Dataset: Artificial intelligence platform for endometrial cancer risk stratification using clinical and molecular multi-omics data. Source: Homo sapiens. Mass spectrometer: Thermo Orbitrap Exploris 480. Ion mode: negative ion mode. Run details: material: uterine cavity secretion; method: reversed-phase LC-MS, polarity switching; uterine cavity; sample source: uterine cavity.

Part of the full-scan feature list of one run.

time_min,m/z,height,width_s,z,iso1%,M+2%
8.77,568.268,2.6e7,5,1,37,8
8.77,757.531,2.5e7,3,1,39,11
8.77,494.325,1.2e7,3,1,28,-
8.77,568.361,1.1e7,3,1,31,6
8.77,643.288,7.5e6,4,1,37,9
8.78,100.934,3.7e7,6,-,-,-
8.80,301.217,2.2e8,3,1,22,2
8.80,465.358,9.4e6,11,1,32,-
8.81,309.174,8.5e7,5,1,16,-
8.81,713.505,1.5e7,3,1,41,10
8.82,436.283,6.9e8,4,1,24,3
8.82,517.389,1.1e7,4,1,30,7
8.82,873.573,1.0e7,3,1,51,16
8.82,536.208,7.3e6,4,1,35,10
8.82,492.346,7.2e6,4,1,25,-
8.82,566.382,5.8e6,4,1,28,-
8.83,271.228,6.2e6,4,1,17,-
8.84,415.322,5.0e7,3,1,31,4
8.84,115.076,7.3e6,8,-,-,-
8.85,466.294,1.6e7,3,1,24,-
8.85,669.479,1.2e7,4,1,39,8
8.86,311.168,1.5e8,7,1,20,4
8.87,277.217,5.8e8,3,1,20,2
8.87,462.299,2.1e8,3,1,25,-
8.87,619.288,1.1e8,5,1,33,7
8.87,544.268,3.0e7,5,1,33,7
8.87,555.272,1.6e7,4,1,36,9
8.87,457.236,5.9e6,4,1,22,-
8.88,353.200,6.0e7,5,1,18,4
8.88,666.059,1.4e7,6,1,50,14
8.88,457.353,6.3e6,3,1,27,-
8.91,239.202,1.3e7,4,1,17,-
8.91,251.202,1.1e7,5,1,14,-
8.91,464.315,7.7e6,3,1,23,-
8.92,582.377,4.4e7,3,1,30,-
8.92,508.341,3.4e7,3,1,26,-
8.92,397.226,2.8e7,4,1,20,3
8.92,421.226,2.2e7,4,1,28,4
8.92,116.928,1.2e7,3,-,-,-
8.92,297.243,1.1e7,3,1,20,-
8.92,441.253,1.1e7,5,1,29,-
8.92,816.576,8.1e6,10,1,53,16
8.92,674.183,7.6e6,17,-,-,-
8.92,489.358,6.4e6,9,1,36,-
8.93,115.921,2.3e7,17,-,-,-
8.94,318.211,6.5e6,4,1,11,-
8.95,327.233,2.2e9,3,1,24,3
8.95,283.243,7.7e7,3,1,26,3
8.95,595.289,3.0e7,4,1,32,7
8.95,488.315,1.7e7,3,1,25,-
8.95,520.268,9.7e6,5,1,29,-
8.96,391.285,1.7e7,7,1,26,-
8.97,115.921,2.5e7,4,-,-,-
8.97,134.895,9.4e6,12,-,-,-
8.97,531.273,7.9e6,5,1,26,-
8.98,850.596,2.1e7,3,1,54,13
8.98,528.273,1.1e7,4,1,31,-
8.98,223.028,1.1e7,3,-,-,-
8.99,351.185,2.9e7,3,1,21,10
8.99,335.153,6.9e6,3,-,-,-
8.99,307.122,6.0e6,3,-,-,-
9.00,582.377,1.5e8,4,1,32,7
9.00,508.341,1.4e8,4,1,30,5
9.00,283.264,3.4e7,5,1,23,-
9.00,585.352,2.2e7,5,1,31,7
9.00,307.228,1.7e7,3,1,27,-
9.00,568.362,1.3e7,4,1,33,8
9.00,1105.740,6.5e6,3,1,60,-
9.02,227.202,8.9e8,3,1,16,1
9.02,750.565,2.8e7,3,1,48,13
9.03,83.025,1.1e7,16,-,-,-
9.03,301.217,8.2e6,3,1,21,-
9.03,115.076,7.9e6,5,-,-,-
9.03,386.237,5.8e6,4,-,-,-
9.04,507.273,2.1e7,5,1,26,-
9.04,722.512,1.2e7,14,1,46,-
9.04,293.188,1.2e7,4,-,-,-
9.04,844.583,1.1e7,3,1,42,-
9.04,291.233,7.7e6,3,-,-,-
9.05,271.228,1.3e8,4,1,18,-
9.05,826.596,3.1e7,3,1,47,14
9.05,450.299,1.4e7,3,1,24,-
9.05,504.273,7.0e6,4,1,32,-
9.05,225.222,6.0e6,4,-,-,-
9.06,321.220,8.3e8,5,1,18,2
9.06,259.243,3.0e7,3,1,15,-
9.07,303.233,5.0e9,4,1,22,3
9.07,607.474,1.3e7,3,1,47,-
9.07,75.809,9.2e6,3,-,-,-
9.08,480.309,4.5e8,5,1,26,4
9.08,421.145,1.1e7,5,1,34,-
9.08,961.626,8.6e6,3,1,70,-
9.09,116.929,1.8e7,11,-,-,-
9.09,621.304,1.3e7,5,1,29,-
9.10,293.179,3.4e8,4,1,15,4
9.10,253.217,2.5e8,5,1,19,2
9.10,325.184,2.3e8,6,1,21,4
9.10,329.248,2.0e8,3,1,26,3
9.10,506.325,1.7e7,3,1,26,-
9.10,546.283,1.0e7,5,1,31,-
9.13,485.282,3.2e7,5,1,35,-
9.13,297.243,6.3e6,5,1,27,-
9.13,419.317,6.0e6,16,1,31,-
9.14,439.343,7.2e6,6,-,-,-
9.15,83.025,1.1e7,3,-,-,-
9.16,279.233,4.5e9,3,1,19,2
9.16,559.473,9.9e6,3,1,38,-
9.16,581.455,6.8e6,3,1,50,-
9.16,132.923,6.8e6,22,-,-,-
9.17,447.252,6.8e6,4,-,-,-
9.18,287.249,3.3e7,3,1,21,-
9.19,269.212,1.1e7,5,1,21,-
9.20,83.025,1.5e7,3,-,-,-
9.20,355.264,6.2e6,3,1,21,-
9.21,329.248,2.7e8,3,1,25,4
9.21,463.343,7.6e6,13,-,-,-
9.21,285.259,6.8e6,3,-,-,-
9.22,445.332,5.2e7,9,1,33,-
9.22,115.076,7.7e6,5,-,-,-
9.24,241.217,2.8e8,3,1,17,2
9.24,421.332,9.1e6,9,1,31,-
9.26,305.248,1.2e9,3,1,22,3
9.26,571.289,5.2e7,4,1,31,8
9.27,464.314,2.6e8,3,1,25,4
9.28,267.233,5.6e7,3,1,19,2
9.28,537.416,3.9e7,4,1,38,-
9.28,539.432,1.7e7,3,1,33,9
9.28,268.228,6.0e6,3,-,-,-
9.29,337.205,5.7e7,4,1,19,-
9.29,573.452,1.3e7,4,1,42,11
9.29,490.330,8.6e6,3,1,25,-
9.31,597.304,4.2e7,4,1,27,7
9.31,435.252,1.2e7,5,1,24,-
9.31,362.237,1.1e7,4,1,25,-
9.32,339.200,2.8e8,6,1,22,4
9.32,522.283,5.6e7,5,1,28,6
9.32,253.217,5.2e7,3,1,17,2
9.32,467.374,3.4e7,5,1,31,5
9.32,355.322,2.3e7,3,1,22,3
9.32,591.463,1.1e7,18,1,40,-
9.32,466.330,6.1e6,3,1,24,-
9.34,100.934,9.6e7,21,-,-,-
9.34,115.921,4.6e7,20,-,-,-
9.34,116.929,2.7e7,15,-,-,-
9.35,331.264,4.3e8,3,1,24,3
9.35,483.272,1.5e7,4,1,24,-
9.36,480.273,4.2e7,4,1,25,4
9.36,381.231,3.5e7,3,1,23,-
9.37,473.282,1.4e8,3,1,31,6
9.37,388.253,1.3e7,5,1,24,-
9.38,83.025,1.9e7,11,-,-,-
9.38,447.348,1.8e7,13,1,31,-
9.38,115.076,6.8e6,8,-,-,-
9.39,100.934,9.6e7,4,-,-,-
9.39,509.288,2.9e7,5,1,28,6
9.39,425.258,1.7e7,4,1,22,-
9.39,469.284,7.0e6,4,1,29,-
9.40,399.268,1.0e7,4,1,24,-
9.41,346.242,5.0e7,5,1,21,4
9.41,342.247,4.4e7,7,1,21,4
9.41,373.253,3.3e7,5,1,22,-
9.41,506.288,3.1e7,5,1,28,6
9.42,115.921,4.9e7,5,-,-,-
9.42,421.226,6.6e6,5,1,24,-
9.43,255.233,2.7e9,3,1,18,2
9.43,511.473,8.5e6,3,-,-,-
9.43,99.926,7.3e6,37,-,-,-
9.45,116.928,3.4e7,5,-,-,-
9.45,139.007,1.9e7,37,-,-,-
9.45,101.934,1.3e7,36,-,-,-
9.45,473.363,1.0e7,11,1,36,-
9.46,297.153,6.2e6,55,-,-,-
9.47,281.248,2.2e9,3,1,20,2
9.47,423.251,4.0e7,4,1,21,-
9.47,299.259,2.9e7,3,1,18,-
9.47,391.225,9.5e6,4,1,26,-
9.47,98.939,6.2e6,29,-,-,-
9.48,475.294,6.5e6,4,1,24,107
9.48,162.893,6.2e6,95,-,-,-
9.48,116.921,6.1e6,36,1,10,-
9.49,315.280,2.4e7,3,1,21,-
9.50,449.267,1.8e7,5,1,27,-
9.50,545.421,7.8e6,3,1,40,-
9.51,307.264,1.4e8,3,1,22,3
9.51,449.364,1.1e7,16,1,32,-
9.51,399.268,9.6e6,3,1,18,-
9.52,349.251,9.3e8,5,1,20,2
9.52,321.210,6.1e7,3,1,17,4
9.52,449.176,8.6e6,5,1,29,7
9.53,464.278,4.8e7,5,1,27,5
9.56,593.478,4.3e7,9,1,36,-
9.56,490.294,1.5e7,4,1,30,-
9.56,573.452,1.2e7,9,1,37,-
9.56,575.468,7.5e6,31,1,40,-
9.56,491.374,6.0e6,4,1,37,-
9.57,333.280,1.6e7,5,1,29,4
9.58,698.513,8.4e6,6,1,49,15
9.58,248.080,6.3e6,20,2,34,-
9.58,859.534,6.0e6,9,1,48,13
9.59,425.364,2.1e7,3,1,32,-
9.59,501.395,7.9e6,12,1,33,-
9.61,297.243,2.3e7,4,1,19,1
9.61,309.243,1.0e7,4,1,21,-
9.61,833.518,6.4e6,9,1,48,17
9.62,269.249,2.4e8,3,1,19,2
9.62,83.025,2.1e7,10,-,-,-
9.62,359.296,1.8e7,3,1,27,4
9.63,115.921,5.2e7,9,-,-,-
9.63,295.264,1.6e7,3,1,18,-
9.64,459.294,2.4e7,11,1,30,-
9.66,407.257,1.4e7,5,1,22,3
9.67,599.320,2.1e8,5,1,30,7
9.67,116.929,2.6e7,4,-,-,-
9.67,83.025,1.9e7,4,-,-,-
9.67,101.934,1.3e7,7,-,-,-
9.68,435.348,6.1e6,3,1,33,-
9.70,524.299,7.6e7,5,1,26,5
9.70,437.267,1.6e7,5,1,23,4
9.71,390.268,1.9e7,4,1,19,4
9.71,595.494,1.6e7,8,1,40,10
9.71,409.278,1.4e7,9,1,24,4
9.71,224.062,7.1e6,9,2,21,-
9.73,427.300,7.0e6,4,1,27,-
9.74,511.304,6.4e6,4,1,25,-
9.75,83.025,1.8e7,3,-,-,-
9.75,367.358,7.2e6,5,1,26,-
9.77,508.304,5.3e7,5,1,28,5
9.77,374.273,2.8e7,4,1,23,4
9.77,401.284,2.0e7,4,1,26,5
9.79,309.280,3.8e7,4,1,19,-
9.79,116.921,6.6e6,4,-,-,-
9.80,283.264,1.5e9,5,1,20,2
9.80,116.928,2.7e7,12,-,-,-
9.81,139.007,2.1e7,8,-,-,-
9.81,591.463,6.8e6,5,1,48,-
9.82,423.294,1.4e7,6,1,28,-
9.82,83.025,1.2e7,3,-,-,-
9.84,451.283,3.2e7,4,1,23,5
9.84,349.241,9.4e6,3,1,22,5
9.84,99.926,6.0e6,3,-,-,-
9.85,427.300,7.9e6,3,1,26,-
9.86,83.025,1.9e7,6,-,-,-
9.88,255.233,2.0e7,32,1,17,2
9.91,115.921,5.8e7,17,-,-,-
9.91,101.934,1.4e7,7,-,-,-
9.91,99.926,7.7e6,4,1,9,-
9.91,161.914,6.9e6,16,-,-,-
9.91,98.939,5.9e6,14,-,-,-
9.92,100.934,1.2e8,39,-,-,-
9.92,158.975,6.7e7,101,-,-,-
9.92,370.278,2.9e7,7,1,23,4
9.92,132.923,1.1e7,94,-,-,-
9.92,134.895,8.5e6,13,-,-,-
9.92,159.976,7.3e6,96,-,-,-
9.93,492.309,2.4e7,4,1,24,5
9.93,437.309,7.5e6,11,1,27,-
9.93,99.926,6.8e6,15,1,10,-
9.94,377.282,4.1e8,5,1,22,3
9.95,115.921,5.1e7,9,-,-,-
9.95,591.390,6.5e6,4,1,41,7
9.96,337.275,9.2e6,4,1,28,-
9.99,297.280,1.4e7,3,1,20,-
9.99,821.565,9.4e6,9,1,49,14
10.02,83.025,1.9e7,9,-,-,-
10.03,557.457,2.0e7,7,1,39,-
10.03,435.288,7.8e6,5,1,23,-
10.03,116.921,6.7e6,10,-,-,-
10.06,847.581,6.1e6,19,1,52,15
10.07,750.544,9.2e6,5,1,46,14
10.11,101.934,1.1e7,3,-,-,-
10.13,100.934,1.0e8,9,1,0,-
10.13,115.921,4.7e7,5,1,11,-
10.13,116.928,2.3e7,5,-,-,-
10.13,865.501,2.2e7,5,1,58,18
10.14,885.549,4.1e7,7,1,52,17
10.14,337.311,3.1e7,3,1,25,3
10.15,363.327,1.0e7,3,1,29,4
10.17,311.295,5.7e7,4,1,23,3
10.17,115.921,4.7e7,8,-,-,-
10.17,116.928,2.2e7,8,-,-,-
10.17,83.025,1.8e7,5,1,5,-
10.18,465.304,8.1e7,5,1,30,3
10.21,451.325,8.4e6,11,1,30,4
10.23,841.498,1.4e7,4,1,56,-
10.23,867.553,1.1e7,5,1,48,14
10.23,99.926,6.2e6,5,1,11,-
10.23,509.330,5.9e6,4,1,33,-
10.24,465.340,1.4e7,13,1,29,4
10.29,841.538,6.8e6,5,1,51,-
10.29,99.926,5.8e6,5,-,-,-
10.31,867.510,7.0e6,5,1,57,-
10.32,100.934,1.0e8,21,-,-,-
10.32,115.921,4.8e7,18,-,-,-
10.32,101.934,1.2e7,5,-,-,-
10.33,817.501,2.6e7,6,1,48,-
10.33,861.549,6.7e6,7,1,48,16
10.34,788.521,7.1e6,4,1,49,-
10.35,405.314,7.6e7,8,1,25,3
10.35,762.507,1.4e7,4,1,48,14
10.37,479.356,1.7e7,10,1,30,4
10.40,101.934,1.1e7,4,-,-,-
10.42,83.025,1.9e7,16,-,-,-
10.42,867.551,1.8e7,8,1,51,-
10.42,864.575,6.1e6,8,1,56,-
10.43,793.502,1.6e7,5,1,47,-
10.45,101.934,1.2e7,9,-,-,-
10.48,493.372,7.9e6,14,-,-,-
10.49,99.926,6.2e6,11,-,-,-
10.51,764.522,1.3e7,4,1,48,-
10.53,365.342,2.9e7,3,1,27,3
10.53,116.928,2.2e7,18,-,-,-
10.53,738.507,1.2e7,3,1,51,14
10.53,772.528,6.4e6,4,1,68,22
10.55,746.513,2.1e7,4,1,52,16
10.55,769.502,1.3e7,7,1,47,13
10.56,819.517,2.1e7,8,1,53,-
10.56,869.566,1.2e7,5,1,52,15
10.59,843.550,2.9e7,12,1,48,-
10.59,339.327,1.5e7,4,1,22,3
10.60,83.025,2.0e7,5,1,4,-
10.61,115.921,4.4e7,3,-,-,-
10.61,116.928,2.2e7,3,-,-,-
10.62,100.934,9.3e7,5,1,0,-
10.62,101.934,1.1e7,13,-,-,-
10.66,840.575,1.8e7,11,1,50,13
10.66,881.518,9.3e6,5,1,51,16
10.66,766.539,9.3e6,11,1,49,13
10.70,795.517,6.3e6,13,1,52,14
10.72,115.921,4.5e7,9,-,-,-
10.72,116.929,2.7e7,9,-,-,-
10.75,134.895,1.4e7,5,-,-,-
10.75,524.299,1.1e7,8,1,25,6
10.75,161.914,7.5e6,6,-,-,-
10.75,99.926,6.8e6,11,-,-,-
10.76,343.995,9.2e6,5,1,12,-
10.77,379.050,1.7e7,3,2,26,-
10.77,224.062,7.9e6,3,2,18,-
10.77,252.364,7.1e6,3,3,24,-
10.78,579.027,1.5e7,3,1,18,5
10.78,302.052,1.1e7,4,1,11,3
10.78,320.062,1.0e7,4,1,13,-
10.79,426.022,1.2e7,5,1,14,-
10.79,402.995,1.2e7,4,1,11,4
10.79,505.989,8.6e6,5,1,12,-
10.81,96.960,1.8e7,4,-,-,-
10.81,146.966,1.0e7,9,-,-,-
10.82,480.310,6.7e6,5,1,26,-
10.83,281.249,1.8e7,3,1,19,4
10.83,303.233,1.1e7,5,1,22,-
10.83,279.233,1.0e7,5,1,19,-
10.83,127.001,6.0e6,12,-,-,-
10.98,201.025,2.1e7,13,1,11,16
11.01,217.003,8.5e7,21,1,7,1
11.01,299.006,8.3e6,22,1,9,-
